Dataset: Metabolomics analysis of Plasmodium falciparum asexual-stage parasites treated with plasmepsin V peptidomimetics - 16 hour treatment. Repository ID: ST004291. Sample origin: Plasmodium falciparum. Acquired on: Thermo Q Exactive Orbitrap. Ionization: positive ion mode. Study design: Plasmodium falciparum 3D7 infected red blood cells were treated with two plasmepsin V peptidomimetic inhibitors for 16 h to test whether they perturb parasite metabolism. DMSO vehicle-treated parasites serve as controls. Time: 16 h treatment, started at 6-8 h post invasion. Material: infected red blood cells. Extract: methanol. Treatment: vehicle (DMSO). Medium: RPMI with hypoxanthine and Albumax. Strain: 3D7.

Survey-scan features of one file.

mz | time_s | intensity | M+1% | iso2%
129.066 | 860 | 2.0e6 | 8 | -
252.107 | 860 | 9.3e5 | - | -
315.142 | 860 | 5.1e5 | - | -
194.032 | 861 | 1.6e6 | 10 | -
184.073 | 865 | 1.0e8 | 6 | 1
156.077 | 865 | 1.3e7 | 7 | -
222.029 | 865 | 5.7e6 | 6 | 6
249.108 | 875 | 4.9e5 | - | -
230.095 | 876 | 2.8e6 | 10 | 6
214.083 | 876 | 1.2e6 | - | -
148.060 | 877 | 2.4e7 | 6 | -
219.026 | 877 | 2.2e7 | 7 | 7
268.051 | 877 | 1.4e6 | - | -
186.016 | 877 | 8.2e5 | - | -
223.972 | 877 | 5.0e5 | - | -
147.053 | 881 | 7.2e5 | - | -
187.030 | 885 | 7.1e5 | - | -
491.299 | 885 | 6.6e5 | - | -
130.058 | 886 | 4.3e5 | - | -
147.099 | 887 | 6.6e5 | - | -
147.057 | 888 | 8.0e5 | - | -
147.028 | 888 | 4.9e5 | - | -
185.032 | 889 | 1.0e7 | 5 | 1
455.349 | 889 | 6.5e5 | - | -
167.022 | 889 | 5.2e5 | - | -
147.076 | 890 | 2.1e8 | 6 | 1
130.050 | 890 | 5.6e7 | 6 | -
222.988 | 890 | 1.1e6 | - | -
101.071 | 890 | 9.0e5 | - | -
250.051 | 891 | 3.0e6 | - | -
148.073 | 891 | 1.5e6 | - | -
94.929 | 891 | 6.9e5 | - | -
147.086 | 892 | 1.4e6 | - | -
147.122 | 892 | 5.1e5 | - | -
134.045 | 900 | 6.8e5 | - | -
87.044 | 901 | 4.9e5 | - | -
104.070 | 903 | 5.4e6 | 5 | -
245.113 | 908 | 1.6e6 | - | -
171.016 | 911 | 2.7e6 | 4 | 7
133.061 | 912 | 3.9e6 | 5 | -
244.165 | 912 | 7.1e5 | - | -
359.237 | 926 | 8.2e5 | 44 | -
176.875 | 927 | 3.8e6 | - | -
178.873 | 927 | 8.7e5 | - | -
276.831 | 927 | 4.9e5 | - | -
376.787 | 928 | 4.5e5 | - | -
94.929 | 931 | 1.1e6 | - | -
232.841 | 931 | 4.5e5 | - | -
231.097 | 932 | 5.9e6 | 10 | 1
159.076 | 937 | 7.2e5 | 8 | -
176.103 | 938 | 3.3e6 | 6 | -
214.059 | 938 | 5.3e5 | - | -
314.787 | 939 | 4.6e5 | - | -
106.050 | 940 | 8.1e5 | 5 | -
485.198 | 944 | 1.1e6 | 27 | 5
122.081 | 958 | 4.0e5 | - | -
399.144 | 960 | 6.5e5 | 20 | 6
212.851 | 961 | 9.6e5 | - | -
174.896 | 962 | 1.6e6 | - | -
310.828 | 964 | 4.6e5 | - | -
279.686 | 1012 | 6.4e5 | - | -
219.026 | 1021 | 3.6e6 | 7 | -
198.097 | 1021 | 1.4e6 | 7 | 1
134.045 | 1036 | 4.6e5 | 3 | -
177.050 | 1037 | 1.4e6 | 6 | -
215.006 | 1037 | 7.7e5 | - | -
243.143 | 1041 | 4.5e5 | - | -
242.642 | 1045 | 1.7e6 | 5 | -
307.083 | 1047 | 7.2e5 | 27 | -
613.158 | 1048 | 1.3e6 | 28 | 13
651.112 | 1048 | 4.5e5 | 32 | 18
356.075 | 1116 | 1.1e6 | - | -
308.090 | 1117 | 7.8e5 | 13 | 5
206.152 | 1133 | 4.2e5 | - | -
131.118 | 1184 | 1.9e6 | 7 | -
369.249 | 1234 | 6.3e5 | 20 | -
104.107 | 1237 | 4.2e6 | - | -
179.128 | 1238 | 1.5e6 | 18 | -
357.249 | 1239 | 2.9e6 | 19 | 3
265.111 | 1256 | 4.2e5 | 14 | -
97.991 | 1279 | 4.1e5 | - | -
189.160 | 1280 | 5.2e6 | 10 | 1
246.181 | 1292 | 1.6e6 | 12 | 1
252.163 | 1294 | 5.9e5 | 24 | -
133.097 | 1321 | 3.5e6 | 6 | -
116.070 | 1322 | 1.1e6 | 7 | -
115.086 | 1322 | 4.2e5 | 6 | -
147.113 | 1358 | 1.5e6 | 7 | 1
175.119 | 1442 | 8.8e6 | - | -
176.122 | 1445 | 5.5e5 | - | -
213.098 | 1652 | 4.5e5 | - | -
349.264 | 1652 | 4.3e5 | - | -
149.023 | 1657 | 8.8e5 | 13 | -
234.077 | 1661 | 5.1e5 | - | -
279.158 | 1662 | 2.0e6 | 19 | -
276.195 | 1662 | 8.8e5 | - | -
199.169 | 1662 | 6.2e5 | - | -
158.154 | 1662 | 6.2e5 | - | -
329.005 | 1663 | 7.3e5 | - | -
304.248 | 1663 | 4.2e5 | - | -
